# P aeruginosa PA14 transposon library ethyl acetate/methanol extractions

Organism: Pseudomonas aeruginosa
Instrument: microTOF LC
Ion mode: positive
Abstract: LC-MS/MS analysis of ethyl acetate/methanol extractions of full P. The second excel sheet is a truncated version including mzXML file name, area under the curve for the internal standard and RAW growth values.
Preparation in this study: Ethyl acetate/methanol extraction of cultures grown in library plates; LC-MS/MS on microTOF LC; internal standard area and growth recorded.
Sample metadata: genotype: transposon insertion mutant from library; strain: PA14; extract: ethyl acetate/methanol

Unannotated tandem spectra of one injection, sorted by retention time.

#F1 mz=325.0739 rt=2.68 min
strong (>30%): 190.034 172.044 146.033
medium (5-30%): 224.022 206.034 202.056 192.036 191.032 173.080 165.082 164.028 148.023 145.052 136.074 128.054 120.049 82.066 73.012

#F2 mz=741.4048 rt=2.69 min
strong (>30%): 741.397 512.292 365.215 337.225 230.113
medium (5-30%): 594.318 513.283 484.292 302.150 257.133 252.135 245.123 229.161 218.146 217.136 183.152 133.060 120.080

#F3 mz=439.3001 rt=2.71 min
strong (>30%): 211.146 183.151
medium (5-30%): 326.210 229.156 212.149 184.153 116.073 86.098
weak (<5%): 327.211 324.232 255.172 230.158 98.062 70.065

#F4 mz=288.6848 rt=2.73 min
strong (>30%): 223.158 178.134 110.073
medium (5-30%): 287.061 274.207 251.152 215.790 194.126 193.133 189.106 179.140 166.124 154.181 144.049 138.069 116.072 111.077 93.046

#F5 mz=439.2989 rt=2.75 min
strong (>30%): 229.157 211.146 183.151
medium (5-30%): 326.210 324.225 212.148 184.156 116.072 86.097 70.064
weak (<5%): 327.206 325.229 296.237 255.172 98.061

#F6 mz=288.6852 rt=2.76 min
strong (>30%): 223.158 178.136 110.073
medium (5-30%): 251.144 221.150 206.132 192.107 190.133 188.100 181.111 151.070 116.076 112.080 111.078 93.046 84.082 83.062 68.051

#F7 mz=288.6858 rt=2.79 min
strong (>30%): 223.157 178.136 110.073
medium (5-30%): 252.156 251.153 224.159 214.080 207.136 206.132 179.137 116.070 111.078 107.063 95.061 93.046 71.076 70.065
weak (<5%): 83.059

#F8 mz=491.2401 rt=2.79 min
strong (>30%): 376.168 245.130 229.100 217.135 201.107 120.085 104.053
medium (5-30%): 377.172 360.185 328.171 282.104 263.144 230.108 227.104 182.099 181.106 116.072 70.064

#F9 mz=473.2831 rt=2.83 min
strong (>30%): 229.156
medium (5-30%): 305.078 247.041 231.156 230.156 217.133 215.135 120.082
weak (<5%): 376.231 285.077 248.054 246.067 245.125 226.058 219.136 209.129 175.114 163.098

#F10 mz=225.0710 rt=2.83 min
strong (>30%): 207.057 179.062
medium (5-30%): 200.022 197.074 181.071 180.062 178.035 171.056 153.045 152.049 150.038
weak (<5%): 196.076 184.074 182.073 170.060 154.062 95.055 92.053

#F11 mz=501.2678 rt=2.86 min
strong (>30%): 337.226 230.115
medium (5-30%): 484.283 476.247 408.197 365.212 252.134 245.131 233.129 229.098 224.140 217.134 214.089 213.093 184.078 183.148 155.085 144.079

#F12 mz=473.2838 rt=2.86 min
strong (>30%): 229.156 217.136
medium (5-30%): 366.299 324.194 274.101 263.144 247.131 245.139 239.092 227.138 218.134 215.144 207.115 199.095 193.000 183.150 120.084
weak (<5%): 247.045
